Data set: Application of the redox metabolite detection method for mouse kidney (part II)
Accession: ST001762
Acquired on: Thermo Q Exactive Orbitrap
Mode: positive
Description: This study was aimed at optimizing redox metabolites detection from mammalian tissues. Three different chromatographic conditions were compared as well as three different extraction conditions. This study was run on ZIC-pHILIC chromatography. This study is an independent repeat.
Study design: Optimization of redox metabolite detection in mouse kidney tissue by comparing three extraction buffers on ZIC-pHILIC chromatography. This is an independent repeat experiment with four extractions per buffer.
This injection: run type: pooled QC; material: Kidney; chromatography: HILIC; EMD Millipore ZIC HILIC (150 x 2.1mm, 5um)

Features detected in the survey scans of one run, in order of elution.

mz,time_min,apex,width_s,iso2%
200.164,5.20,1.8e5,89,-
143.154,5.20,1.6e5,44,-
319.020,5.20,1.3e5,31,-
203.183,5.20,1.0e5,81,-
247.166,5.20,1.0e5,69,-
350.326,5.20,9.7e4,35,-
358.980,5.20,9.4e4,24,-
137.265,5.20,9.3e4,18,-
74.098,5.20,8.5e4,60,-
312.167,5.20,8.1e4,57,-
191.111,5.20,7.8e4,19,-
120.066,5.22,3.6e5,43,-
146.027,5.22,1.8e5,28,-
313.143,5.22,1.5e5,119,-
255.134,5.22,1.2e5,27,-
274.081,5.22,8.8e4,13,-
169.122,5.22,8.2e4,18,-
178.131,5.22,8.0e4,97,-
136.038,5.22,7.7e4,15,-
463.147,5.22,7.7e4,28,-
242.113,5.22,7.1e4,21,-
137.054,5.24,4.4e5,18,-
137.037,5.24,2.9e5,25,-
210.135,5.24,2.1e5,18,-
399.347,5.24,7.9e4,18,-
212.164,5.24,7.7e4,15,-
417.040,5.24,7.4e4,35,-
137.088,5.27,4.5e5,7,-
407.269,5.27,3.1e5,104,-
181.010,5.27,2.9e5,19,-
576.981,5.27,1.2e5,22,-
492.405,5.27,1.2e5,100,-
465.377,5.27,7.8e4,12,-
157.122,5.27,7.6e4,30,-
328.175,5.29,1.4e5,32,-
171.100,5.29,1.1e5,56,-
272.100,5.29,9.7e4,31,-
149.117,5.29,8.7e4,97,-
311.040,5.32,9.3e5,19,8
320.206,5.32,2.1e5,18,-
197.078,5.32,1.7e5,13,-
448.290,5.32,1.2e5,81,-
183.078,5.32,9.6e4,31,-
113.107,5.32,8.9e4,98,-
208.191,5.32,8.6e4,29,-
184.024,5.32,8.5e4,29,-
213.123,5.32,8.3e4,27,-
169.133,5.32,8.0e4,31,-
200.184,5.32,7.3e4,25,-
200.128,5.34,3.8e5,24,-
436.342,5.34,2.9e5,97,-
296.063,5.34,2.0e5,19,-
112.050,5.34,1.6e5,24,-
169.097,5.34,1.6e5,24,-
196.984,5.34,1.2e5,13,-
175.999,5.34,1.0e5,27,-
245.186,5.34,9.0e4,22,-
145.170,5.34,8.9e4,18,-
98.984,5.34,8.0e4,29,-
115.075,5.34,6.7e4,16,-
235.169,5.37,1.2e5,117,-
237.123,5.37,8.6e4,21,-
141.091,5.37,8.5e4,52,-
265.140,5.37,7.0e4,10,-
421.322,5.37,6.8e4,18,-
173.092,5.39,6.0e5,21,-
256.096,5.39,3.2e5,24,-
448.363,5.39,2.5e5,104,-
364.136,5.39,1.7e5,24,-
337.004,5.39,1.2e5,18,-
419.021,5.39,7.5e4,25,-
241.112,5.39,7.2e4,25,-
89.107,5.39,6.8e4,34,-
178.086,5.42,2.6e5,19,-
160.025,5.42,2.4e5,25,-
244.111,5.42,2.2e5,18,-
144.095,5.42,2.1e5,6,-
228.098,5.42,1.9e5,40,-
129.066,5.42,1.8e5,19,-
159.021,5.42,1.0e5,12,-
538.163,5.42,9.1e4,78,-
438.378,5.42,8.2e4,65,-
397.159,5.42,7.8e4,15,-
340.082,5.44,4.3e5,32,-
144.096,5.44,2.3e5,6,-
335.006,5.44,2.0e5,21,-
174.128,5.44,1.6e5,69,-
457.080,5.44,1.3e5,13,-
159.019,5.44,1.1e5,19,-
180.110,5.44,9.4e4,56,-
117.139,5.44,9.0e4,21,-
145.049,5.47,3.5e5,7,-
362.064,5.47,9.2e4,18,-
460.269,5.47,7.1e4,41,-
177.148,5.47,6.7e4,27,-
275.157,5.49,1.4e5,15,-
111.055,5.49,1.3e5,34,-
146.109,5.49,1.2e5,18,-
310.130,5.49,1.1e5,18,-
287.196,5.52,2.3e5,13,-
